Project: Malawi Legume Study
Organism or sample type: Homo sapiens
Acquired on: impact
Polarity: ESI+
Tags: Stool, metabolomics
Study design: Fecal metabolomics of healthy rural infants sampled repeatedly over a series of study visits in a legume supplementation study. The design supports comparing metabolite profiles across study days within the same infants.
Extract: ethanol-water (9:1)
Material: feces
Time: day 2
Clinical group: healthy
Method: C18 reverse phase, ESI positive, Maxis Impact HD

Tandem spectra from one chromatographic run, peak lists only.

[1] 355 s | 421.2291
```
120.013 (2.1)
129.081 (1.8)
141.089 (3.1)
146.980 (8.3)
156.075 (2.2)
162.026 (2.1)
166.089 (1.3)
184.093 (1.6)
192.888 (1.7)
202.127 (3.4)
212.887 (2.1)
220.922 (2.0)
221.025 (2.0)
221.052 (6.4)
223.823 (1.7)
230.955 (1.6)
265.096 (1.4)
274.212 (1.6)
292.937 (2.3)
302.053 (1.6)
321.144 (16.7)
322.153 (2.5)
337.202 (2.0)
339.013 (1.5)
350.855 (2.6)
363.675 (2.0)
371.988 (2.2)
372.032 (2.5)
380.026 (2.5)
385.230 (1.5)
402.250 (1.8)
412.336 (2.4)
419.378 (1.4)
421.228 (100.0)
```

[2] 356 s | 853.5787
```
132.928 (3.7)
134.989 (2.8)
146.978 (2.6)
148.081 (4.2)
175.107 (4.0)
184.070 (4.2)
189.030 (2.8)
226.955 (2.8)
232.013 (2.8)
260.037 (2.6)
283.036 (3.1)
309.137 (4.2)
327.174 (3.2)
331.991 (3.0)
341.998 (2.8)
431.008 (2.6)
432.814 (3.5)
455.287 (5.6)
455.758 (2.6)
472.012 (3.7)
477.747 (3.5)
479.225 (4.2)
480.265 (4.0)
505.269 (2.6)
577.126 (4.0)
621.431 (3.0)
667.153 (2.8)
668.013 (3.0)
675.016 (4.6)
715.380 (2.8)
790.982 (2.8)
795.557 (2.6)
824.133 (5.7)
850.524 (2.6)
851.402 (4.0)
853.580 (100.0)
```

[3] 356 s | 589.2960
```
89.058 (17.1)
123.080 (6.5)
124.075 (5.9)
126.021 (6.1)
138.093 (10.4)
151.080 (7.2)
164.070 (6.8)
180.100 (58.8)
198.107 (8.1)
203.113 (6.3)
211.122 (7.2)
213.091 (6.8)
225.102 (15.8)
242.273 (6.3)
243.153 (7.4)
251.148 (6.3)
260.142 (7.2)
271.090 (6.5)
272.150 (10.1)
297.124 (11.9)
299.086 (7.2)
299.137 (100.0)
300.137 (24.1)
301.101 (6.3)
301.155 (48.9)
303.164 (26.1)
304.117 (6.1)
304.181 (15.5)
343.164 (57.7)
344.168 (9.7)
403.070 (7.2)
464.206 (18.0)
466.237 (6.1)
575.298 (7.2)
579.184 (11.5)
589.304 (20.3)
```

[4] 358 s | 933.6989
```
213.016 (3.1)
243.089 (4.7)
261.099 (8.8)
262.105 (5.5)
266.129 (2.5)
309.165 (2.6)
319.194 (13.4)
335.134 (4.8)
337.203 (52.2)
338.208 (16.8)
355.135 (4.2)
355.214 (100.0)
356.214 (20.9)
359.206 (3.4)
373.225 (5.2)
487.268 (3.4)
492.121 (2.8)
502.024 (4.3)
559.186 (3.8)
564.497 (3.4)
585.377 (3.2)
585.468 (2.8)
588.815 (2.8)
633.201 (2.7)
635.381 (3.3)
635.450 (87.5)
636.453 (39.6)
637.460 (11.3)
639.420 (3.3)
740.161 (3.0)
764.265 (3.0)
789.080 (2.6)
801.017 (2.7)
805.960 (3.0)
868.994 (2.7)
930.135 (3.9)
```

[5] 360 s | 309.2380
```
109.102 (6.7)
121.048 (8.7)
133.063 (9.6)
140.059 (7.0)
140.964 (7.0)
145.069 (7.0)
162.950 (7.0)
163.151 (6.4)
164.153 (7.7)
169.068 (5.8)
184.074 (7.7)
213.185 (7.7)
251.201 (9.6)
251.227 (7.7)
263.078 (5.4)
266.105 (6.7)
267.038 (6.4)
270.216 (5.4)
278.717 (10.9)
279.164 (11.5)
281.916 (5.4)
303.201 (9.6)
307.214 (6.7)
309.237 (100.0)
```

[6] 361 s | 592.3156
```
78.083 (3.1)
124.079 (3.8)
180.101 (48.3)
181.107 (3.5)
197.066 (2.1)
197.110 (2.4)
213.145 (2.1)
214.146 (4.1)
215.151 (3.0)
221.146 (2.1)
232.078 (2.4)
241.113 (2.3)
242.130 (2.4)
266.124 (2.4)
271.146 (2.7)
273.162 (6.0)
299.138 (22.8)
300.142 (6.5)
301.153 (100.0)
302.158 (25.4)
303.168 (38.8)
304.171 (4.7)
343.166 (13.5)
344.171 (4.8)
367.146 (2.5)
409.106 (2.1)
464.207 (3.7)
466.232 (15.4)
467.250 (2.8)
477.166 (2.4)
589.320 (4.9)
590.283 (2.8)
592.311 (10.6)
```

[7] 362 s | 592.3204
```
124.076 (3.9)
134.089 (3.5)
166.079 (3.3)
167.086 (2.0)
180.101 (33.5)
197.070 (2.2)
227.113 (3.0)
271.139 (3.1)
273.161 (10.1)
283.146 (2.9)
299.138 (12.5)
300.144 (6.4)
301.153 (100.0)
302.159 (23.3)
303.167 (38.8)
304.174 (6.9)
343.168 (6.3)
405.208 (2.1)
464.208 (2.3)
466.230 (7.9)
467.228 (3.1)
468.256 (2.2)
588.205 (2.4)
589.283 (2.1)
590.301 (2.7)
592.317 (11.4)
```

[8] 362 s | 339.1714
```
81.068 (5.0)
86.094 (5.4)
98.104 (3.3)
125.131 (4.8)
130.999 (4.8)
151.072 (4.2)
157.017 (5.0)
167.017 (3.5)
177.003 (5.4)
185.048 (4.6)
197.078 (4.2)
204.014 (3.7)
214.857 (3.3)
263.082 (4.0)
264.269 (7.7)
267.154 (4.0)
281.246 (3.7)
288.164 (11.4)
294.283 (3.9)
300.975 (3.5)
320.125 (5.2)
321.245 (4.8)
331.919 (3.9)
337.101 (100.0)
337.192 (3.9)
337.231 (6.9)
337.321 (3.3)
339.167 (4.6)
```

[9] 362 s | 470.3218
```
81.061 (3.8)
83.082 (4.5)
85.027 (23.6)
93.068 (4.1)
95.047 (3.5)
117.066 (3.1)
119.084 (3.4)
121.099 (3.2)
129.069 (8.0)
133.071 (3.7)
143.084 (7.0)
145.099 (4.1)
150.133 (4.4)
153.079 (3.7)
156.089 (3.8)
158.920 (3.2)
165.102 (3.4)
167.083 (3.5)
173.126 (5.9)
183.066 (4.9)
184.058 (4.1)
227.176 (3.8)
236.062 (3.7)
252.061 (3.4)
265.081 (3.1)
271.219 (5.1)
299.119 (3.4)
327.289 (10.5)
328.269 (4.5)
330.291 (4.2)
405.114 (3.8)
419.511 (3.5)
424.691 (5.1)
468.288 (3.8)
468.319 (4.4)
470.327 (100.0)
```

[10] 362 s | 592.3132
```
80.051 (2.1)
104.110 (3.0)
124.075 (5.6)
180.100 (34.8)
181.107 (8.5)
186.122 (3.0)
213.140 (2.0)
214.149 (3.2)
227.117 (2.4)
271.138 (2.0)
273.159 (7.3)
283.160 (3.1)
287.149 (2.1)
299.138 (21.7)
300.139 (5.8)
301.099 (2.1)
301.154 (100.0)
302.120 (3.8)
302.155 (16.7)
302.299 (2.1)
303.169 (30.7)
304.175 (6.6)
343.162 (5.4)
344.170 (3.2)
405.085 (2.1)
465.217 (2.1)
466.144 (2.1)
466.229 (11.9)
467.233 (3.1)
589.319 (3.9)
590.333 (2.8)
590.644 (2.0)
```

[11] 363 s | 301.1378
```
90.055 (6.3)
95.083 (5.5)
98.057 (8.3)
111.117 (16.2)
113.057 (5.8)
115.076 (4.7)
123.118 (6.1)
126.135 (6.3)
139.023 (5.5)
149.134 (8.3)
165.162 (6.9)
186.925 (6.1)
231.081 (7.2)
238.870 (5.5)
242.281 (6.6)
250.107 (8.8)
271.089 (6.1)
276.935 (6.1)
282.278 (13.2)
282.325 (13.0)
285.985 (9.9)
292.892 (8.5)
301.136 (100.0)
```

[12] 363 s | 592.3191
```
97.102 (2.1)
111.075 (2.1)
124.074 (2.1)
178.090 (2.1)
180.101 (29.8)
197.111 (2.1)
213.097 (2.5)
214.142 (2.1)
271.105 (3.1)
273.161 (7.1)
287.123 (2.3)
299.140 (12.5)
300.138 (2.5)
300.717 (2.1)
301.093 (2.2)
301.152 (100.0)
302.157 (19.6)
303.169 (49.4)
304.169 (3.5)
305.175 (2.1)
343.166 (9.5)
344.166 (2.3)
406.197 (2.1)
464.208 (2.3)
466.235 (14.2)
467.229 (5.1)
592.321 (7.1)
```

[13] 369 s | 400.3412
```
74.931 (2.8)
85.027 (41.7)
86.032 (2.6)
109.067 (4.7)
118.921 (3.4)
119.072 (2.2)
144.106 (2.4)
145.101 (6.9)
149.060 (2.6)
150.100 (3.0)
178.096 (2.5)
212.122 (2.7)
220.097 (2.3)
228.975 (2.3)
239.249 (2.7)
262.922 (2.2)
264.276 (5.0)
271.084 (4.2)
275.157 (2.3)
283.268 (9.6)
296.293 (5.4)
308.910 (3.1)
326.105 (3.2)
331.952 (3.0)
341.255 (3.0)
341.276 (3.2)
343.278 (2.7)
346.139 (2.3)
355.200 (3.1)
357.110 (3.0)
375.235 (2.3)
376.084 (2.5)
380.321 (3.6)
384.367 (2.2)
398.319 (8.0)
400.338 (100.0)
```

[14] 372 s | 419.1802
```
83.087 (7.7)
119.087 (7.7)
127.075 (6.2)
134.024 (4.4)
160.967 (4.9)
184.077 (6.4)
189.046 (5.9)
203.086 (4.9)
280.224 (6.4)
288.136 (5.7)
293.141 (6.7)
299.137 (12.6)
300.081 (5.4)
308.023 (4.9)
317.094 (4.4)
321.140 (6.4)
323.205 (5.1)
336.297 (4.1)
340.772 (10.3)
343.248 (6.2)
351.058 (7.7)
353.196 (4.9)
360.144 (4.9)
371.196 (7.7)
372.195 (5.4)
373.229 (4.6)
375.234 (4.6)
376.921 (6.2)
381.225 (6.7)
394.223 (4.4)
399.131 (5.4)
402.257 (5.1)
408.164 (6.7)
416.171 (4.6)
417.156 (8.2)
419.178 (100.0)
```

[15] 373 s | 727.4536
```
166.052 (8.5)
166.073 (8.2)
180.961 (6.6)
184.076 (13.1)
215.095 (6.9)
242.286 (7.5)
256.133 (11.5)
268.956 (9.8)
271.145 (6.2)
276.115 (7.2)
291.095 (6.9)
311.883 (6.6)
313.184 (5.9)
327.135 (6.9)
339.019 (5.9)
340.845 (7.2)
343.069 (5.9)
345.119 (8.5)
386.879 (7.5)
415.301 (11.5)
435.217 (7.2)
439.178 (5.9)
447.077 (5.9)
463.253 (6.9)
505.244 (10.8)
534.243 (6.2)
535.108 (8.5)
551.493 (8.5)
601.315 (7.2)
621.278 (8.9)
639.435 (8.5)
652.554 (10.2)
663.037 (7.5)
683.133 (9.8)
725.856 (7.9)
727.455 (100.0)
```

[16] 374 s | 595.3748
```
89.055 (3.8)
144.102 (3.7)
171.063 (3.6)
175.000 (4.5)
177.029 (4.3)
203.063 (3.4)
211.119 (4.5)
214.142 (4.5)
259.112 (4.5)
265.019 (3.8)
271.146 (3.8)
276.736 (4.0)
278.994 (3.6)
287.125 (3.1)
301.156 (11.2)
302.124 (8.6)
302.160 (14.4)
303.115 (3.4)
303.168 (8.2)
303.198 (5.1)
309.967 (3.4)
343.174 (5.1)
416.213 (3.2)
447.990 (4.5)
449.253 (3.7)
467.228 (5.1)
484.318 (4.7)
492.065 (4.5)
511.267 (3.6)
513.520 (4.1)
530.339 (3.4)
551.260 (3.2)
557.420 (5.6)
570.864 (4.7)
592.333 (10.0)
595.378 (100.0)
```

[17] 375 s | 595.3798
```
125.001 (2.9)
133.085 (2.4)
168.107 (4.6)
171.072 (3.1)
180.104 (5.4)
200.102 (4.1)
210.883 (2.6)
211.118 (2.3)
211.972 (3.0)
254.984 (2.3)
270.789 (3.6)
287.136 (2.4)
301.153 (10.5)
302.160 (7.7)
303.166 (10.7)
338.127 (2.5)
343.165 (5.9)
380.966 (3.6)
469.249 (2.5)
470.197 (2.5)
479.440 (3.8)
497.280 (2.9)
508.287 (2.5)
509.082 (3.1)
509.186 (2.4)
509.269 (8.7)
525.019 (2.4)
529.335 (2.8)
544.846 (2.6)
578.132 (4.2)
589.801 (2.4)
592.312 (4.3)
592.343 (3.4)
593.246 (2.4)
593.324 (6.8)
595.379 (100.0)
```

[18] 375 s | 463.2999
```
89.062 (2.9)
116.073 (4.0)
119.084 (3.2)
122.024 (3.7)
136.004 (2.9)
142.062 (2.7)
149.056 (2.6)
162.020 (4.4)
171.060 (3.0)
172.947 (3.0)
174.967 (2.6)
176.989 (2.9)
179.104 (3.2)
192.956 (2.7)
254.097 (3.6)
292.306 (15.6)
299.139 (3.3)
310.280 (3.1)
312.331 (3.4)
327.291 (3.1)
336.887 (2.7)
337.801 (2.9)
344.165 (3.0)
377.185 (3.4)
390.879 (2.6)
391.014 (3.0)
394.184 (4.8)
396.190 (2.6)
400.393 (2.7)
417.266 (3.0)
418.237 (3.6)
420.894 (3.6)
421.276 (2.6)
430.860 (2.6)
446.324 (3.1)
463.302 (100.0)
```

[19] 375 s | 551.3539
```
79.052 (2.3)
99.080 (1.9)
133.068 (2.3)
155.085 (1.9)
169.077 (2.8)
171.067 (1.9)
175.152 (4.9)
195.003 (2.1)
197.091 (1.9)
217.071 (2.0)
218.154 (2.2)
230.073 (2.4)
236.129 (3.2)
251.285 (2.4)
254.151 (2.3)
272.867 (1.9)
284.992 (2.5)
300.003 (1.9)
307.194 (2.4)
312.765 (2.3)
313.204 (2.9)
324.651 (2.7)
396.132 (2.4)
400.020 (1.9)
440.077 (2.5)
462.831 (3.5)
465.247 (5.6)
466.253 (3.5)
475.701 (2.1)
487.992 (2.1)
506.412 (2.9)
517.253 (2.4)
548.335 (3.1)
549.260 (2.3)
549.779 (3.5)
551.354 (100.0)
```

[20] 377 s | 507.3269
```
104.106 (1.6)
121.104 (1.2)
133.084 (1.3)
143.049 (1.3)
155.066 (1.5)
184.071 (1.2)
214.169 (1.5)
215.165 (1.1)
227.115 (1.2)
232.969 (1.1)
237.095 (1.1)
241.166 (1.7)
242.280 (1.1)
259.111 (2.1)
339.223 (3.2)
353.140 (1.7)
357.224 (2.0)
363.158 (1.3)
365.304 (1.5)
375.235 (1.2)
413.173 (1.7)
421.217 (3.7)
422.205 (1.4)
422.483 (2.2)
442.275 (1.2)
456.957 (1.1)
471.271 (1.5)
477.287 (2.4)
483.005 (1.5)
488.256 (1.1)
501.710 (1.5)
503.151 (1.3)
504.303 (1.3)
505.098 (1.2)
505.367 (1.8)
507.326 (100.0)
```

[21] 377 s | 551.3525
```
132.986 (2.4)
133.089 (1.6)
154.941 (1.5)
156.074 (1.9)
175.150 (2.4)
188.094 (1.9)
209.027 (2.7)
210.961 (1.9)
222.002 (2.0)
253.152 (1.6)
259.100 (2.0)
284.136 (2.3)
285.064 (1.6)
291.127 (1.6)
319.127 (1.6)
321.126 (1.9)
339.221 (3.4)
369.329 (2.7)
376.250 (2.2)
382.326 (4.0)
387.756 (1.5)
395.684 (1.6)
419.235 (1.5)
453.447 (2.1)
459.158 (1.7)
465.253 (2.8)
474.248 (2.3)
484.102 (2.1)
487.670 (1.6)
494.884 (2.2)
513.057 (1.7)
513.180 (2.0)
515.506 (2.2)
549.253 (1.6)
549.416 (1.8)
551.354 (100.0)
```

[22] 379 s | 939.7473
```
321.209 (9.0)
339.219 (40.7)
340.223 (8.7)
345.236 (15.9)
357.230 (44.8)
358.233 (9.1)
375.240 (19.2)
376.245 (4.3)
639.483 (100.0)
640.486 (41.6)
641.489 (9.3)
```

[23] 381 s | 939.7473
```
321.210 (8.9)
339.219 (39.6)
340.224 (8.5)
345.239 (9.8)
357.230 (47.5)
358.234 (6.4)
375.241 (20.8)
376.243 (3.7)
639.484 (100.0)
640.488 (38.9)
641.492 (11.6)
```

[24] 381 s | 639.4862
```
110.975 (4.0)
124.079 (2.8)
177.103 (2.3)
204.086 (2.1)
209.866 (3.1)
221.113 (2.7)
229.788 (2.9)
283.262 (2.5)
295.117 (2.8)
321.211 (9.7)
322.214 (4.5)
327.780 (2.6)
337.110 (9.3)
339.148 (3.3)
339.219 (93.4)
340.222 (12.0)
341.226 (3.8)
343.209 (3.0)
345.235 (3.0)
355.221 (3.9)
357.230 (100.0)
358.232 (16.9)
359.231 (5.1)
361.228 (7.6)
369.682 (2.1)
375.161 (2.6)
375.245 (44.4)
376.242 (5.5)
377.251 (4.6)
380.226 (2.7)
430.786 (2.1)
573.759 (2.9)
586.661 (2.7)
636.266 (2.9)
636.779 (2.9)
639.482 (87.4)
```

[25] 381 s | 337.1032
```
81.032 (2.5)
123.040 (3.7)
125.018 (2.4)
135.042 (2.1)
151.110 (2.6)
169.051 (2.3)
210.876 (2.4)
215.040 (2.5)
217.029 (2.2)
222.094 (2.0)
238.071 (2.6)
263.170 (2.2)
264.116 (2.1)
287.148 (2.1)
321.173 (1.8)
321.212 (4.0)
325.666 (2.3)
328.204 (3.9)
333.653 (2.6)
335.130 (3.7)
335.180 (3.4)
335.220 (1.9)
335.310 (1.8)
337.104 (100.0)
```

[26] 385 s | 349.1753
```
112.995 (6.9)
122.086 (5.9)
137.002 (5.1)
175.042 (8.2)
177.154 (7.7)
183.200 (7.2)
204.101 (7.7)
242.107 (6.6)
249.058 (8.2)
283.158 (4.3)
284.890 (5.6)
287.137 (5.3)
321.191 (5.9)
322.270 (7.7)
326.304 (4.8)
331.048 (5.1)
333.247 (6.6)
335.219 (7.2)
347.200 (5.1)
349.174 (100.0)
```

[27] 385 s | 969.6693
```
104.110 (8.3)
142.941 (9.7)
184.075 (8.6)
202.789 (6.9)
224.122 (11.8)
275.128 (9.3)
280.299 (8.3)
308.908 (11.1)
360.033 (8.3)
367.332 (8.0)
371.969 (7.6)
405.268 (8.6)
423.239 (9.7)
444.792 (7.6)
522.339 (8.6)
531.218 (9.3)
550.240 (10.7)
635.698 (10.4)
640.319 (8.0)
641.111 (11.4)
660.023 (7.3)
672.380 (7.6)
685.228 (8.0)
706.987 (9.7)
713.997 (12.5)
811.056 (8.0)
814.439 (9.0)
819.984 (9.7)
830.581 (8.3)
834.177 (8.3)
846.071 (9.3)
859.208 (10.0)
877.295 (8.6)
923.036 (8.6)
967.567 (8.3)
969.667 (100.0)
```

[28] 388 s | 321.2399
```
95.082 (3.5)
116.964 (2.2)
201.007 (4.7)
210.089 (3.2)
241.090 (2.6)
254.181 (3.3)
256.905 (3.1)
264.222 (2.8)
283.261 (2.4)
291.192 (2.7)
297.203 (4.1)
300.077 (2.8)
303.161 (2.7)
317.101 (3.2)
319.150 (2.4)
319.222 (2.3)
321.239 (100.0)
```

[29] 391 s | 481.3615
```
85.098 (9.6)
95.079 (9.6)
104.109 (41.3)
133.100 (8.4)
135.128 (12.0)
161.136 (8.7)
162.103 (8.7)
177.173 (9.9)
184.074 (23.2)
187.053 (8.7)
195.174 (9.3)
204.163 (14.2)
207.175 (13.9)
240.101 (19.0)
247.199 (8.7)
261.215 (10.8)
271.237 (9.0)
275.227 (22.3)
299.253 (9.6)
330.210 (9.6)
339.279 (12.3)
341.304 (49.4)
343.175 (8.4)
399.697 (11.4)
402.808 (14.8)
414.854 (9.6)
419.250 (12.6)
421.519 (9.6)
423.361 (19.9)
424.289 (9.6)
425.187 (10.2)
441.374 (100.0)
442.400 (8.7)
465.386 (10.5)
479.253 (12.0)
481.360 (62.6)
```

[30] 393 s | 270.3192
```
79.057 (13.0)
95.088 (10.1)
97.099 (5.1)
107.088 (6.6)
124.028 (6.6)
154.943 (13.3)
179.091 (8.2)
183.178 (10.1)
224.931 (7.6)
230.083 (6.3)
240.121 (5.4)
242.160 (7.9)
251.905 (8.5)
252.236 (7.6)
259.052 (9.8)
270.317 (100.0)
```
